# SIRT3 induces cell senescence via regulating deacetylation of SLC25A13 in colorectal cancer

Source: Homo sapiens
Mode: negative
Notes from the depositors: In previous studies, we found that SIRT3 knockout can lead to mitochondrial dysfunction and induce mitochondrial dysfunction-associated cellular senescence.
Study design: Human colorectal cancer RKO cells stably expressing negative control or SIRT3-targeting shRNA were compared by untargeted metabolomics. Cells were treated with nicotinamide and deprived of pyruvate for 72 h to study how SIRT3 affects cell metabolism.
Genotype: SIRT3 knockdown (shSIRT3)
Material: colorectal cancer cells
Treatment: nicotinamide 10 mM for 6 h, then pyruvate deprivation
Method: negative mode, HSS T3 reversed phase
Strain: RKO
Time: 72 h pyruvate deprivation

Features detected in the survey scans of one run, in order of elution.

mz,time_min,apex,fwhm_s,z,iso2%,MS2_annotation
83.0232,10.00,7.9e6,111,1,-,
260.0587,10.08,2.4e6,8,1,-,
146.9641,10.23,2.4e6,86,-,-,
112.9837,10.30,3.6e6,128,-,-,
333.0901,10.37,3.7e6,6,1,4,Penicillin G; C16H18N2O4S [M-H]-
215.1274,10.37,3.2e6,6,1,-,
242.1749,10.42,4.5e7,5,1,1,C13H24NO3-
329.2320,10.43,2.8e6,7,1,-,
478.2920,10.47,5.9e6,84,1,-,LPE 18:1; C23H46NO7P [M-H]-
116.9266,10.47,3.5e6,34,-,-,
436.2815,10.48,8.7e6,48,1,-,C21H43NO6P-
186.1020,10.71,2.8e6,10,1,-,
540.3288,10.78,1.1e8,25,1,5,
480.3076,10.78,4.2e6,23,-,-,
128.0334,10.80,4.9e6,9,-,-,
530.2999,10.80,2.2e6,24,1,32,
599.3179,10.93,2.5e6,87,-,-,LPI 18:0; C27H53O12P [M-H]-
112.9837,10.95,4.0e6,38,-,-,
394.2945,10.96,5.2e6,5,1,-,
834.5260,10.96,2.4e6,83,-,-,PS 40:6; C46H78NO10P [M-H]-
265.1468,11.01,2.5e6,41,-,-,
221.0805,11.03,2.1e7,5,1,-,
83.0232,11.08,5.4e6,44,-,-,
128.0334,11.09,5.3e6,30,-,-,
568.3602,11.14,1.2e7,27,1,6,
462.2973,11.14,1.0e7,22,1,-,C23H45NO6P-
253.1433,11.27,1.1e7,5,1,-,
209.1532,11.27,3.4e6,5,1,-,
566.3442,11.34,8.0e7,19,1,-,LPC 18:1; C26H52NO7P [M+HCOO]-
506.3222,11.34,2.8e6,20,1,-,
747.5631,11.39,7.9e6,81,1,-,
830.5885,11.39,4.5e6,85,-,-,PC 36:2; C44H84NO8P [M+HCOO]-
293.1745,11.40,2.3e6,4,1,-,
748.5105,11.44,4.8e6,78,-,-,C38H74NO8P [M+HCOO]-
805.5762,11.45,5.1e6,85,-,-,
512.2974,11.52,1.2e7,5,1,5,LPC 14:0; C22H46NO7P [M+HCOO]-
554.3439,11.52,2.7e6,33,1,-,
774.5260,11.54,7.2e6,78,1,-,PC 32:2; C40H76NO8P [M+HCOO]-
498.2608,11.54,3.4e6,5,1,-,LPE 20:5; C25H42NO7P [M-H]-
776.5416,11.55,1.3e7,80,1,22,
802.5573,11.55,1.1e7,82,1,-,PC 34:2; C42H80NO8P [M+HCOO]-
804.5726,11.55,1.1e7,87,-,-,
424.2453,11.57,5.1e6,5,1,-,
112.9837,11.57,4.8e6,33,1,-,
831.5920,11.57,2.3e6,89,-,-,
82.9523,11.59,4.9e6,58,-,-,
800.5416,11.59,2.9e6,75,-,-,PC 34:3; C42H78NO8P [M+HCOO]-
374.2432,11.62,1.2e7,5,1,3,
420.2488,11.63,3.3e7,5,1,4,C22H34N3O5-
512.2974,11.65,5.9e7,6,1,5,LPC 14:0; C22H46NO7P [M+HCOO]-
450.2609,11.65,2.0e7,5,1,-,LPE 16:1; C21H42NO7P [M-H]-
452.2773,11.65,2.3e6,6,1,-,
526.3494,11.70,4.2e6,15,1,6,C25H53NO8P-
112.9837,11.72,4.3e6,14,-,-,
128.0334,11.75,6.3e6,52,-,-,
194.0806,11.76,6.4e6,5,1,-,
83.0232,11.76,3.7e6,5,-,-,
450.2609,11.78,3.7e7,5,1,3,LPE 16:1; C21H42NO7P [M-H]-
82.9523,11.85,4.5e6,17,-,-,
538.3132,11.88,5.9e7,7,1,5,
500.2766,11.90,1.9e7,5,1,4,
476.2763,11.90,7.0e6,5,1,-,LPE 18:2; C23H44NO7P [M-H]-
524.2763,11.93,1.0e7,5,1,5,LPE 22:6; C27H44NO7P [M-H]-
112.9837,11.94,4.0e6,17,-,-,
83.0232,11.96,3.5e6,11,-,-,
144.9216,11.98,3.5e6,20,-,-,
564.3284,11.99,3.4e6,6,1,-,LPC 18:2; C26H50NO7P [M+HCOO]-
476.2764,12.03,9.9e6,6,1,-,LPE 18:2; C23H44NO7P [M-H]-
526.2920,12.03,3.1e6,6,1,-,
315.2526,12.04,2.2e6,5,1,-,9;10-Dihydroxystearic acid; C18H36O4 [M-H]-
526.3130,12.07,2.4e6,6,1,-,
480.3077,12.12,1.7e7,11,1,4,
144.9216,12.14,8.9e6,10,-,-,
277.1432,12.14,7.3e6,5,1,-,
388.1539,12.15,2.3e7,4,1,3,
83.0232,12.15,4.7e6,30,-,-,
564.3282,12.15,2.2e6,7,1,-,LPC 18:2; C26H50NO7P [M+HCOO]-
116.9266,12.17,2.8e7,18,-,-,
82.9523,12.19,1.6e7,10,-,-,
100.9317,12.19,3.8e6,8,-,-,
117.9267,12.19,3.2e6,32,-,-,
84.9493,12.20,5.7e6,30,-,-,
452.2765,12.20,4.2e6,6,1,-,
144.9216,12.22,1.3e7,8,-,-,
116.9190,12.22,3.4e6,14,-,-,
295.2265,12.24,2.2e6,4,1,-,
115.9188,12.28,3.1e7,14,-,-,
132.9215,12.28,2.2e6,10,-,-,
233.1533,12.33,2.2e6,4,-,-,
128.0334,12.37,4.2e6,5,-,-,
610.3335,12.37,2.3e6,6,1,-,C28H53NO11P-
297.2422,12.38,2.4e6,7,1,-,C18H33O3-
144.9216,12.40,2.2e7,11,-,-,
452.2765,12.40,1.5e7,6,1,4,LPE 16:0; C21H44NO7P [M-H]-
100.9317,12.40,7.7e6,18,-,-,
116.9190,12.41,6.6e6,10,-,-,
478.2920,12.43,1.3e7,13,1,3,LPE 18:1; C23H46NO7P [M-H]-
433.1386,12.45,8.8e6,3,1,-,
99.9239,12.50,4.9e6,10,-,-,
372.1589,12.51,4.1e6,4,1,-,
